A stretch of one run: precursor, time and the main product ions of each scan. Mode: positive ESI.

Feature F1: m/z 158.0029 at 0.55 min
strong: [97.008, 106.992, 125.003]
medium: [78.997]
weak: [102.022, 130.017, 148.018]

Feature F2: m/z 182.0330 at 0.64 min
strong: [117.990, 136.001]
medium: [99.980, 141.006, 159.017]

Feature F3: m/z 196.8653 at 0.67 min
strong: [80.948, 138.066]
weak: [111.055, 126.066]

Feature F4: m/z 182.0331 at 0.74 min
strong: [117.990, 136.001]
medium: [99.980, 141.006, 159.017]

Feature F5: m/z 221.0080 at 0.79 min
strong: [100.024, 179.981, 197.992]
medium: [82.014, 118.035, 124.087, 202.997]
weak: [221.008]

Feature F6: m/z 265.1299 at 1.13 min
strong: [122.071, 167.093, 247.117]
medium: [99.044, 123.079, 139.098, 202.098]
weak: [81.045, 144.066, 145.069, 150.066, 174.103, 219.127, 221.128, 247.074, 248.091]

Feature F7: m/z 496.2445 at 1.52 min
strong: [131.072, 143.072, 144.075, 145.079, 149.082, 175.089, 176.093, 193.100, 211.110, 212.114]
medium: [88.058, 132.075, 150.086, 174.086, 192.096, 194.103, 210.107]
weak: [87.055, 100.058, 101.061, 102.074, 103.077, 130.068, 148.079]

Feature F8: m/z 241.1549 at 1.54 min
strong: [85.065, 96.081, 196.126, 223.144, 241.157]
medium: [89.060, 90.063, 97.065, 133.086, 134.089, 195.123, 223.108]
weak: [114.091, 124.076, 152.071, 177.055, 178.086, 178.116, 179.082, 181.097, 182.094, 195.111, 205.134, 223.074, 224.091, 224.127]

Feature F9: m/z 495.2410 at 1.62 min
strong: [131.072, 143.072, 144.075, 145.079, 175.089, 192.096, 193.100, 210.107, 211.110]
medium: [130.068, 132.075, 142.069, 148.079, 149.082, 150.086, 174.086, 176.092, 194.103, 209.103, 212.114]
weak: [86.051, 87.055, 88.058, 100.058, 101.061, 102.073, 103.077, 173.082, 191.093, 477.150, 478.142]

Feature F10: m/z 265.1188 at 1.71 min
strong: [247.108, 265.121]
medium: [219.113]
weak: [81.045, 83.049, 83.061, 122.071, 123.079, 142.068, 162.092, 167.093, 173.000, 173.108, 174.079, 174.115, 175.087, 175.123, 177.103, 179.081, 187.087, 188.094, 191.118, 201.103, 202.086, 203.082, 203.118, 204.102, 205.098, 220.097, 221.128, 229.098, 233.021, 237.123, 247.074, 247.144, 248.090]

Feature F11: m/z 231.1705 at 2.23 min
strong: [86.097, 153.079, 154.082, 186.149, 196.133, 213.155, 214.144]
medium: [87.081, 100.076, 104.107, 111.044, 128.071, 140.076, 141.078, 168.138]
weak: [82.065, 83.049, 97.065, 112.076, 114.091, 125.060, 167.070, 185.082]

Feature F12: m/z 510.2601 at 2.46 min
strong: [131.072, 132.075, 143.072, 144.075, 145.079, 175.089, 176.092, 193.100, 211.110, 212.114]
medium: [88.058, 101.061, 149.082, 150.086, 174.086, 192.096, 194.103, 210.107]
weak: [87.054, 100.058, 102.073, 103.077, 130.069, 148.079, 300.157]

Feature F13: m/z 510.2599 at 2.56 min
strong: [131.072, 132.075, 143.072, 144.075, 145.078, 175.089, 193.100, 194.103, 211.110, 212.114]
medium: [88.058, 149.082, 150.086, 174.086, 176.092, 192.096, 210.107]
weak: [87.055, 100.058, 101.061, 102.074, 103.077, 130.068, 148.079, 300.157]

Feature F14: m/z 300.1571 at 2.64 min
strong: [144.075, 145.078]
medium: [101.061, 131.072, 132.075, 149.082, 150.086, 175.089, 176.092, 193.100, 300.157]
weak: [87.054, 88.058, 100.058, 102.073, 103.077, 114.045, 115.049, 194.103]

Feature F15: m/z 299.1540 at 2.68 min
strong: [143.072, 144.075, 145.078, 149.082]
medium: [100.058, 102.074, 130.068, 131.072, 132.075, 148.079, 150.085, 174.086, 175.089, 192.096, 193.100]
weak: [87.055, 88.058, 101.061, 101.070, 103.077, 114.045, 236.092, 281.113]

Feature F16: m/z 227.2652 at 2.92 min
strong: [100.112, 209.165]
weak: [83.086]

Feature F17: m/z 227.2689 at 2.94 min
strong: [100.112, 209.165]
weak: [83.086]

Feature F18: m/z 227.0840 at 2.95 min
strong: [100.112, 209.165]
weak: [83.086]

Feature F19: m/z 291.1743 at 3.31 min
strong: [154.115, 155.119, 156.122, 291.173]
medium: [259.148]
weak: [214.155, 245.128, 246.113, 273.123, 274.107]

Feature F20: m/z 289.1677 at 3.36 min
strong: [152.108, 153.112, 154.115, 155.118]
medium: [156.122]
weak: [244.097, 271.107]

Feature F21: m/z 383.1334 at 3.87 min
strong: [157.102, 171.117, 173.096, 175.075, 185.096, 189.091, 199.112, 201.091, 203.106, 213.091, 215.107, 227.106, 229.122, 231.101, 241.122, 245.117, 255.102, 257.117, 259.097, 273.112, 283.096, 283.132, 291.123, 301.107, 301.144, 305.104, 319.119, 329.109, 329.139, 337.130, 347.113, 347.152, 365.123, 365.175, 366.115, 383.137]

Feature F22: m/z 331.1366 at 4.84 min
strong: [259.152, 331.136]
medium: [273.131]

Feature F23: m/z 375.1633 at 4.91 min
strong: [317.157, 375.162]
weak: [95.049, 97.065, 105.070, 109.065, 119.085, 135.080, 157.101, 159.081, 161.096, 163.075, 173.096, 177.091, 183.116, 185.096, 209.134, 215.107, 223.112, 227.107, 241.123, 259.153, 269.118, 283.133, 293.152, 301.144, 303.143, 311.128, 311.164, 322.136, 329.142, 339.122, 339.161, 340.148, 357.139, 357.174]

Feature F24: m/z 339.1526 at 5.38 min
strong: [83.049, 109.065, 119.086, 145.101, 159.081, 159.117, 161.096, 163.075, 171.117, 173.096, 173.132, 175.112, 187.112, 191.107, 201.091, 201.127, 205.122, 215.107, 217.123, 219.102, 219.138, 229.123, 233.116, 243.102, 247.133, 257.117, 257.154, 261.112, 275.128, 275.164, 279.123, 293.139, 303.123, 303.159, 321.133, 321.170]

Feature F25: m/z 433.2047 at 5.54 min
strong: [361.184, 433.204]
medium: [303.178, 375.199]

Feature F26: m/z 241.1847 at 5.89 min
strong: [134.108, 135.111, 163.106, 163.134, 224.158]
medium: [101.106, 102.082, 103.085, 105.110, 106.113, 119.116, 164.109, 164.137, 206.148]
weak: [93.070, 95.086, 102.109, 107.086, 120.120, 121.065, 121.101, 123.080, 135.081, 149.096, 163.077, 174.121, 181.086, 195.102, 223.133, 241.182]

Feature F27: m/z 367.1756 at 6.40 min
strong: [117.091, 175.133, 229.123, 243.138, 257.154, 271.133, 285.149, 289.144, 303.159, 331.154, 349.165, 367.173]
medium: [95.085, 107.086, 109.065, 115.076, 119.086, 123.081, 131.070, 135.081, 149.096, 157.101, 159.117, 161.096, 171.117, 173.097, 187.112, 201.128, 203.106, 215.107, 225.129, 261.150, 307.155, 313.143, 321.170, 350.167]

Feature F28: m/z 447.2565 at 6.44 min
strong: [375.237, 447.261]
medium: [375.197]

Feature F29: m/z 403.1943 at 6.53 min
strong: [331.209, 345.189, 403.191]

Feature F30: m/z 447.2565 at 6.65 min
strong: [375.236, 447.263]
medium: [389.213, 389.252]
weak: [273.167, 313.198, 314.203, 331.172, 331.209, 404.233, 429.195]

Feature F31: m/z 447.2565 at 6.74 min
strong: [447.262]
medium: [375.236, 389.213, 389.252]
weak: [93.070, 95.049, 97.065, 107.086, 109.065, 119.086, 121.101, 123.081, 133.101, 145.101, 157.101, 173.096, 185.132, 187.111, 195.115, 331.172, 331.210, 337.180, 383.186, 404.234, 411.178, 429.191]

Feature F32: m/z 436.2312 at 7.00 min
strong: [383.186, 401.152, 401.204, 436.236]
medium: [81.070, 83.050, 93.070, 95.049, 95.086, 97.065, 98.097, 99.044, 105.070, 107.086, 109.065, 119.086, 121.101, 133.102, 135.080, 145.102, 149.096, 177.091, 199.112, 295.134, 295.169, 341.176, 355.151, 355.192, 359.187, 365.176, 373.164, 373.204, 383.147, 418.190, 419.170, 419.217]

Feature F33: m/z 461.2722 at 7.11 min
strong: [389.213, 389.252]

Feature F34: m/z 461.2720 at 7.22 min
strong: [389.253, 461.276]
medium: [389.215]

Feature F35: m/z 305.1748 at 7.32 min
strong: [109.065, 126.045, 151.075, 157.101, 159.117, 171.117, 173.096, 180.105, 245.154, 259.169, 269.153, 287.164, 305.172]
medium: [105.070, 107.085, 121.101, 125.042, 133.101, 143.086, 145.101, 147.081, 161.096, 177.091, 179.102, 181.110, 185.133, 187.112, 199.112, 199.148, 201.127, 203.107, 213.127, 227.143, 241.158, 245.117, 287.128]

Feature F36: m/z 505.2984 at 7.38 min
strong: [505.306]
medium: [433.278, 447.248, 447.293]
weak: [103.039, 119.086, 161.096, 273.167, 331.172, 331.210, 371.203, 372.244, 389.255, 429.245]

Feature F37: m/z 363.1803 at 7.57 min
strong: [299.164, 317.175, 345.170, 363.178]
medium: [95.086, 105.070, 107.085, 109.065, 119.086, 121.101, 123.080, 133.101, 135.080, 145.101, 149.096, 157.101, 159.117, 161.096, 171.117, 173.096, 173.133, 175.112, 197.133, 203.107, 211.148, 215.106, 229.121, 243.138, 253.159, 257.153, 271.169, 281.154, 285.148, 303.160, 327.159, 345.206]

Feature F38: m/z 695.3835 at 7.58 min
strong: [623.361, 695.384]
medium: [565.357]
weak: [109.065, 135.080, 145.102, 261.110, 275.151, 507.323, 547.349, 637.371]

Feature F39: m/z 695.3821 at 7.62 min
strong: [623.361, 695.385]
medium: [565.356]
weak: [81.070, 95.049, 109.064, 112.863, 213.126, 259.215, 319.992, 421.171, 451.516, 505.450, 637.379]

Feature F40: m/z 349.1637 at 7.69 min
strong: [313.180, 331.154, 331.191, 349.162]
medium: [95.086, 105.070, 107.086, 109.065, 119.086, 121.101, 123.081, 131.085, 133.101, 135.081, 145.101, 157.102, 159.081, 159.117, 161.096, 171.117, 173.096, 183.116, 187.112, 203.107, 225.128, 229.123, 243.138, 257.153, 271.133, 271.168, 285.149, 285.185, 289.144, 303.159, 313.144, 317.138]

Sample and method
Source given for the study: environmental samples
Acquired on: Q Exactive
Sample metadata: material: seawater dissolved organic matter extract; extract: PPL solid-phase extraction, methanol eluate; setting: dark incubation experiment
Project: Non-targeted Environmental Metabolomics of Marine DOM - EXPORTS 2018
